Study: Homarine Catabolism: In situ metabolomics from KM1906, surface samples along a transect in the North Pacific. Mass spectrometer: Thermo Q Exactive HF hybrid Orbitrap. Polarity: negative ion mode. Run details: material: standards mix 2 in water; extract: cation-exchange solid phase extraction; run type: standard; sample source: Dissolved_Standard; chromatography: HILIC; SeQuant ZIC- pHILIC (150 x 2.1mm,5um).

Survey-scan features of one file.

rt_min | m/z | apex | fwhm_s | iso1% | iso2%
19.09 | 214.080 | 5.9e5 | 381 | 13 | -
19.11 | 116.927 | 8.4e5 | 27 | - | -
19.16 | 101.023 | 9.8e5 | 59 | - | -
19.17 | 106.040 | 2.2e6 | 4 | - | -
19.17 | 109.040 | 8.0e5 | 4 | - | -
19.17 | 83.024 | 7.4e5 | 4 | - | -
19.17 | 107.035 | 5.7e5 | 6 | - | -
19.17 | 91.029 | 4.7e5 | 4 | - | -
19.17 | 132.056 | 3.8e5 | 9 | - | -
19.23 | 76.969 | 5.7e5 | 92 | - | -
19.26 | 106.040 | 1.3e6 | 4 | - | -
19.33 | 106.040 | 1.6e6 | 4 | - | -
19.33 | 109.040 | 4.4e5 | 6 | - | -
19.33 | 107.035 | 4.2e5 | 6 | - | -
19.33 | 132.056 | 4.2e5 | 8 | - | -
19.41 | 61.987 | 1.3e6 | 11 | - | -
19.44 | 61.001 | 4.1e5 | 25 | - | -
19.52 | 116.927 | 7.2e5 | 11 | - | -
19.53 | 61.987 | 1.2e6 | 10 | - | -
19.53 | 83.024 | 8.0e5 | 7 | - | -
19.53 | 107.035 | 4.6e5 | 9 | - | -
19.53 | 91.029 | 4.4e5 | 9 | - | -
19.53 | 68.013 | 4.4e5 | 9 | - | -
19.55 | 94.992 | 5.6e5 | 63 | - | -
19.73 | 94.992 | 5.4e5 | 7 | - | -
19.84 | 61.017 | 5.2e5 | 12 | - | -
19.89 | 61.987 | 1.2e6 | 10 | - | -
19.90 | 116.927 | 6.6e5 | 20 | - | -
19.93 | 106.040 | 3.0e6 | 50 | - | -
19.93 | 109.040 | 1.0e6 | 25 | - | -
19.93 | 83.024 | 1.0e6 | 8 | - | -
20.03 | 61.987 | 1.1e6 | 7 | - | -
20.09 | 61.017 | 6.2e5 | 8 | - | -
20.11 | 80.964 | 7.8e5 | 40 | - | -
20.18 | 116.927 | 6.3e5 | 6 | - | -
20.18 | 94.992 | 5.9e5 | 27 | - | -
20.18 | 61.017 | 4.7e5 | 5 | - | -
20.20 | 61.987 | 1.1e6 | 7 | - | -
20.20 | 101.023 | 8.5e5 | 12 | - | -
20.28 | 116.927 | 5.7e5 | 6 | - | -
20.29 | 132.056 | 5.6e5 | 27 | - | -
20.35 | 109.040 | 7.5e5 | 9 | 8 | -
20.37 | 80.964 | 8.2e5 | 14 | - | -
20.39 | 101.023 | 7.8e5 | 6 | - | -
20.40 | 90.970 | 3.8e5 | 71 | - | -
20.46 | 61.987 | 1.2e6 | 18 | - | -
20.52 | 214.080 | 5.0e5 | 29 | - | -
20.68 | 248.973 | 8.5e6 | 6 | 2 | -
20.68 | 101.023 | 1.1e6 | 20 | - | -
20.68 | 117.018 | 5.1e5 | 6 | - | -
20.70 | 61.987 | 2.8e6 | 8 | - | -
20.71 | 61.017 | 5.4e5 | 14 | - | -
20.83 | 94.992 | 8.0e5 | 42 | - | -
20.85 | 61.987 | 1.6e6 | 15 | - | -
20.85 | 82.029 | 4.2e5 | 4 | - | -
20.85 | 66.009 | 4.0e5 | 14 | - | -
20.85 | 122.035 | 3.8e5 | 11 | - | -
20.99 | 68.013 | 5.0e5 | 5 | - | -
21.07 | 61.987 | 1.4e6 | 7 | - | -
21.07 | 93.033 | 4.0e5 | 116 | - | -
21.08 | 116.927 | 5.6e5 | 61 | - | -
21.13 | 61.001 | 3.8e5 | 81 | - | -
21.14 | 61.017 | 6.0e5 | 5 | - | -
21.19 | 83.024 | 1.4e6 | 5 | 4 | -
21.21 | 109.040 | 1.6e6 | 5 | 9 | -
21.21 | 91.029 | 7.7e5 | 8 | - | -
21.21 | 68.013 | 6.4e5 | 5 | - | -
21.21 | 122.035 | 4.9e5 | 4 | - | -
21.21 | 92.024 | 4.4e5 | 5 | - | -
21.22 | 91.021 | 3.8e5 | 101 | - | -
21.28 | 101.023 | 9.3e5 | 52 | - | -
21.31 | 106.040 | 5.1e6 | 7 | 5 | -
21.31 | 109.040 | 2.0e6 | 5 | 5 | -
21.31 | 83.024 | 2.0e6 | 4 | - | -
21.31 | 107.035 | 1.6e6 | 7 | - | -
21.31 | 132.056 | 9.9e5 | 11 | - | -
21.31 | 68.013 | 8.7e5 | 5 | - | -
21.31 | 136.051 | 7.0e5 | 7 | - | -
21.31 | 145.051 | 7.0e5 | 7 | - | -
21.31 | 65.013 | 6.3e5 | 7 | - | -
21.31 | 82.029 | 6.1e5 | 6 | - | -
21.31 | 92.024 | 5.9e5 | 6 | - | -
21.31 | 148.051 | 5.6e5 | 7 | - | -
21.31 | 163.062 | 4.4e5 | 7 | - | -
21.31 | 134.035 | 4.3e5 | 7 | - | -
21.31 | 120.056 | 4.1e5 | 7 | - | -
21.31 | 81.045 | 4.1e5 | 7 | - | -
21.31 | 86.024 | 4.0e5 | 7 | - | -
21.31 | 107.024 | 3.9e5 | 7 | - | -
21.31 | 95.024 | 3.8e5 | 6 | - | -
21.31 | 105.045 | 3.7e5 | 7 | - | -
21.31 | 150.066 | 3.6e5 | 6 | - | -
21.38 | 100.984 | 5.5e5 | 207 | - | -
21.45 | 80.964 | 9.3e5 | 91 | - | -
21.45 | 61.017 | 5.0e5 | 5 | - | -
21.47 | 106.040 | 4.9e6 | 6 | - | -
21.47 | 109.040 | 1.9e6 | 6 | - | -
21.47 | 83.024 | 1.6e6 | 6 | - | -
21.47 | 107.035 | 1.2e6 | 6 | - | -
21.47 | 132.056 | 9.3e5 | 7 | - | -
21.47 | 68.013 | 7.3e5 | 6 | - | -
21.47 | 145.051 | 6.2e5 | 6 | - | -
21.47 | 92.024 | 5.9e5 | 5 | - | -
21.47 | 148.051 | 5.9e5 | 5 | - | -
21.47 | 163.062 | 4.8e5 | 7 | - | -
21.47 | 105.045 | 4.2e5 | 6 | - | -
21.47 | 134.035 | 4.2e5 | 8 | - | -
21.47 | 120.056 | 3.9e5 | 5 | - | -
21.47 | 61.017 | 3.7e5 | 6 | - | -
21.47 | 211.911 | 3.7e5 | 5 | - | -
21.47 | 150.066 | 3.7e5 | 6 | - | -
21.48 | 94.992 | 9.9e5 | 44 | - | -
21.55 | 61.987 | 1.2e6 | 18 | - | -
21.65 | 61.017 | 3.9e5 | 8 | - | -
21.68 | 130.040 | 5.1e5 | 15 | - | -
21.68 | 157.051 | 3.8e5 | 14 | - | -
21.72 | 76.969 | 5.0e5 | 74 | - | -
21.73 | 214.080 | 5.5e5 | 26 | - | -
21.76 | 106.040 | 6.0e6 | 25 | 7 | -
21.76 | 132.056 | 1.4e6 | 16 | 8 | -
21.76 | 91.029 | 1.0e6 | 19 | - | -
21.76 | 122.035 | 7.3e5 | 16 | - | -
21.76 | 92.024 | 7.1e5 | 24 | - | -
21.76 | 82.029 | 6.1e5 | 21 | - | -
21.76 | 163.062 | 5.9e5 | 15 | - | -
21.76 | 107.024 | 5.1e5 | 11 | - | -
21.76 | 150.066 | 4.7e5 | 13 | - | -
21.76 | 81.045 | 4.5e5 | 16 | - | -
21.76 | 171.067 | 3.9e5 | 14 | - | -
21.82 | 100.984 | 7.1e5 | 28 | - | -
21.87 | 61.987 | 1.4e6 | 7 | - | -
21.92 | 94.992 | 1.0e6 | 5 | - | -
21.92 | 145.051 | 6.9e5 | 9 | - | -
21.92 | 120.056 | 5.7e5 | 8 | - | -
21.92 | 214.081 | 5.3e5 | 5 | - | -
21.93 | 144.975 | 3.8e5 | 16 | - | -
21.95 | 188.939 | 6.6e5 | 21 | - | -
21.95 | 294.904 | 5.9e5 | 11 | - | -
21.95 | 122.966 | 4.5e5 | 46 | - | -
